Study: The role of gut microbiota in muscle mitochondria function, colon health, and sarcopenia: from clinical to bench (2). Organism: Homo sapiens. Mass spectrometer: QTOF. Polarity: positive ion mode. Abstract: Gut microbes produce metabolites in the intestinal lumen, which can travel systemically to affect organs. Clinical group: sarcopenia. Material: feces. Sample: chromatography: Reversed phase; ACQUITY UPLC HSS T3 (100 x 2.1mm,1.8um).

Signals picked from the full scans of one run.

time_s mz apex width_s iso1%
338 788.094 5.7e2 3 -
338 779.087 5.3e2 4 -
338 779.489 5.1e2 2 -
338 653.240 4.5e2 2 -
338 653.405 4.1e2 2 -
338 654.066 3.9e2 2 -
338 970.104 3.6e2 2 -
338 784.266 3.5e2 2 -
338 93.058 3.5e2 2 -
338 958.094 3.1e2 2 -
338 789.086 1.0e3 3 -
338 789.286 7.1e2 3 -
338 789.878 7.0e2 3 -
338 790.077 6.8e2 3 -
338 981.597 6.3e2 2 100
338 788.296 6.1e2 2 -
338 789.487 5.8e2 2 -
338 798.293 5.4e2 2 -
338 798.487 4.8e2 2 -
338 983.086 4.8e2 3 -
338 789.681 4.7e2 2 -
338 790.279 4.6e2 2 -
338 796.699 4.5e2 2 -
338 980.858 4.2e2 2 102
338 661.235 4.1e2 2 -
338 791.068 3.2e2 2 -
339 130.024 1.0e3 3 -
339 797.890 9.8e2 3 -
339 806.696 9.5e2 2 -
339 495.198 8.6e2 3 -
339 797.690 8.5e2 3 73
339 806.896 7.3e2 2 -
339 992.603 6.8e2 3 73
339 798.092 6.5e2 3 -
339 992.854 6.0e2 3 -
339 1003.611 5.9e2 3 81
339 1003.861 5.7e2 2 -
339 788.684 5.4e2 3 -
339 787.894 5.4e2 3 -
339 815.702 5.3e2 2 -
339 796.899 5.1e2 3 -
339 991.614 5.1e2 3 -
339 798.883 4.9e2 3 -
339 797.492 4.9e2 3 -
339 807.289 4.5e2 2 -
339 994.092 4.4e2 2 -
339 993.842 4.3e2 2 -
339 1002.620 3.9e2 2 -
339 1004.851 3.8e2 2 -
339 660.578 3.6e2 3 -
339 991.364 3.6e2 2 85
339 668.573 3.4e2 2 -
339 667.916 3.4e2 2 -
339 802.075 2.9e2 2 -
339 806.496 8.7e2 3 -
339 815.301 7.2e2 3 -
339 824.108 6.3e2 2 -
339 807.486 6.1e2 2 -
339 1014.866 6.0e2 2 -
339 807.687 6.0e2 3 -
339 816.492 5.7e2 3 -
339 262.981 5.5e2 37 -
339 816.294 5.2e2 3 -
339 814.509 5.1e2 2 -
339 1014.616 5.1e2 2 83
339 805.504 4.8e2 3 -
339 806.297 4.6e2 2 -
339 801.425 4.5e2 5 -
339 1013.627 4.1e2 2 -
339 1005.101 3.2e2 2 -
340 427.266 1.4e3 5 25
340 824.307 7.6e2 3 -
340 815.501 7.0e2 3 -
340 825.096 6.2e2 2 -
340 824.508 5.9e2 2 -
340 816.692 5.2e2 2 -
340 823.315 5.0e2 2 -
340 805.704 4.6e2 2 -
340 832.713 4.5e2 2 -
340 825.499 4.5e2 2 -
340 349.159 4.1e2 2 -
340 690.753 4.1e2 2 -
340 1025.623 3.8e2 2 -
340 1036.629 3.3e2 2 -
340 814.711 3.1e2 2 -
340 825.298 5.6e2 2 -
340 833.312 5.0e2 2 -
340 834.302 4.2e2 2 -
340 1025.875 3.9e2 2 -
340 824.705 3.7e2 2 -
340 573.238 3.1e2 4 -
341 833.112 6.0e2 3 -
341 850.721 5.0e2 2 -
341 842.116 4.6e2 2 -
341 716.318 4.1e2 5 -
341 833.510 3.9e2 2 -
341 841.917 5.3e2 2 -
341 841.717 5.1e2 2 -
341 850.521 4.4e2 2 -
341 719.280 4.0e2 2 -
341 843.107 3.9e2 2 -
341 834.105 3.8e2 2 -
341 842.908 3.8e2 2 -
341 859.727 2.8e2 2 -
342 859.328 4.0e2 2 -
342 726.617 3.7e2 2 -
343 398.341 4.1e2 2 -
343 401.276 2.6e2 3 -
344 107.967 2.8e2 10 -
344 89.060 3.4e2 15 -
345 204.098 9.3e2 3 -
345 365.316 7.1e2 3 -
345 342.227 2.9e2 6 -
345 517.236 2.9e2 3 -
346 418.212 1.4e3 12 30
346 317.150 9.4e2 7 25
346 267.196 4.9e2 26 -
347 392.327 6.8e2 4 -
347 621.290 5.7e2 6 -
347 359.326 4.7e2 3 -
347 300.217 4.1e2 22 -
347 95.085 3.6e2 9 -
348 244.190 1.5e3 3 -
348 361.285 1.1e3 4 -
348 305.172 6.6e2 29 -
348 81.070 4.8e2 21 -
348 347.183 3.2e2 12 -
348 227.164 6.1e2 11 -
348 338.967 5.9e2 49 -
348 249.146 4.3e2 26 -
348 335.219 3.2e2 7 -
348 325.199 3.2e2 13 -
349 283.189 3.8e2 10 -
349 263.162 3.0e2 7 -
349 367.208 2.9e2 4 -
349 256.964 1.6e3 50 -
349 378.247 3.7e2 6 -
349 239.163 3.7e2 14 -
349 351.213 2.8e2 2 -
350 382.154 1.6e3 3 -
352 459.235 6.4e2 3 -
352 742.327 3.7e2 5 -
353 348.274 7.3e2 4 -
353 743.325 4.1e2 3 -
353 741.325 7.8e2 5 -
353 935.415 6.8e2 2 -
353 479.203 5.2e2 3 -
353 195.138 4.4e2 5 -
354 94.041 4.1e2 144 -
354 310.139 3.9e2 2 -
354 254.175 8.4e2 3 -
354 468.248 6.7e2 4 -
356 607.311 1.2e3 5 29
356 213.148 3.8e2 12 -
357 107.967 2.4e2 4 -
358 339.122 6.5e2 3 -
358 225.184 3.9e2 9 -
359 378.248 4.0e2 9 -
359 367.209 3.3e2 11 -
359 82.998 3.3e2 8 -
359 419.214 2.6e2 6 -
359 453.143 1.5e3 3 37
359 104.993 4.8e2 49 -
359 341.193 3.5e2 10 -
360 332.171 8.9e2 3 -
360 336.182 5.3e2 2 -
360 325.199 5.0e2 11 -
360 335.159 4.8e2 17 -
360 468.248 4.4e2 2 -
360 323.183 8.6e2 13 -
360 309.205 5.8e2 16 -
360 360.237 4.1e2 25 -
360 347.182 3.6e2 15 -
360 342.227 3.5e2 10 -
360 214.180 2.9e2 4 -
361 295.227 9.1e2 21 -
361 318.227 6.3e2 12 -
361 241.179 4.1e2 8 -
361 99.979 4.0e2 6 -
361 235.131 3.2e2 3 -
361 441.161 2.4e2 4 -
361 273.123 5.7e2 2 -
361 209.154 5.7e2 12 -
361 223.169 4.5e2 25 -
361 267.157 3.3e2 9 -
361 383.204 2.7e2 4 -
362 265.179 9.5e2 12 -
362 351.214 4.5e2 15 -
362 239.163 4.4e2 11 -
362 349.198 5.0e2 32 -
362 281.173 4.1e2 21 -
362 621.289 3.6e2 2 -
362 529.889 3.2e2 8 -
362 195.138 2.9e2 5 -
363 130.108 1.4e3 37 -
363 416.352 1.0e3 3 -
363 397.227 6.1e2 3 -
363 365.193 4.7e2 34 -
363 307.189 4.5e2 33 -
363 269.105 3.4e2 2 -
